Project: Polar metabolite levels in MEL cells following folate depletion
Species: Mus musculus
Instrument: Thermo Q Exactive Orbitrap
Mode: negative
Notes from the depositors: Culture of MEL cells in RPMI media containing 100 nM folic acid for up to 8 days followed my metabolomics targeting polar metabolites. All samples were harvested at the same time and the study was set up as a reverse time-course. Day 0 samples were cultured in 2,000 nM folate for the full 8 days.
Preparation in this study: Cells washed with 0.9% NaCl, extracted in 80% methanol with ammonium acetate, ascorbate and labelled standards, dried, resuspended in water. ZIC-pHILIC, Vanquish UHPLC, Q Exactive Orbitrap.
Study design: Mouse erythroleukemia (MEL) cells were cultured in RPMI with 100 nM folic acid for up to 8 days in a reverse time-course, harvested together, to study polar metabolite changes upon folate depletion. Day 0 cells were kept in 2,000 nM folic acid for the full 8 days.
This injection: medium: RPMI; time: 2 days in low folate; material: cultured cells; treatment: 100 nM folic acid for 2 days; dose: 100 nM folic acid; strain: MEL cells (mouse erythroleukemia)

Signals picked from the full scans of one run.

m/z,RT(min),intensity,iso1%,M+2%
221.155,14.34,2.9e4,-,-
355.057,14.34,2.7e4,-,-
127.077,14.34,2.6e4,-,-
521.329,14.37,2.3e5,21,-
156.078,14.37,2.1e5,7,-
391.181,14.37,1.0e5,13,-
251.095,14.37,6.9e4,-,-
379.208,14.37,6.9e4,-,-
253.078,14.37,5.6e4,-,-
233.155,14.37,3.4e4,-,-
385.175,14.37,3.2e4,-,-
211.098,14.37,2.6e4,-,-
347.217,14.39,4.6e5,13,-
293.177,14.39,4.2e5,-,-
174.102,14.39,2.6e5,9,-
154.948,14.39,1.8e5,-,-
505.979,14.39,1.0e5,-,-
236.005,14.39,9.7e4,-,-
211.061,14.39,8.9e4,-,-
138.094,14.39,8.1e4,-,-
252.486,14.39,7.6e4,-,-
182.110,14.39,7.3e4,-,-
205.095,14.39,6.2e4,-,-
556.976,14.39,6.1e4,-,-
565.296,14.39,5.6e4,-,-
125.901,14.39,4.7e4,-,-
190.036,14.39,4.5e4,-,-
236.101,14.39,3.1e4,-,-
144.031,14.39,3.0e4,-,-
132.031,14.39,2.8e4,-,-
205.160,14.39,2.8e4,-,-
407.051,14.39,2.6e4,-,-
237.125,14.41,1.6e5,-,-
229.062,14.41,1.5e5,-,-
174.955,14.41,1.0e5,-,-
258.083,14.41,8.1e4,-,-
357.226,14.41,6.3e4,-,-
531.337,14.41,4.2e4,-,-
543.312,14.41,3.7e4,-,-
104.036,14.41,3.5e4,-,-
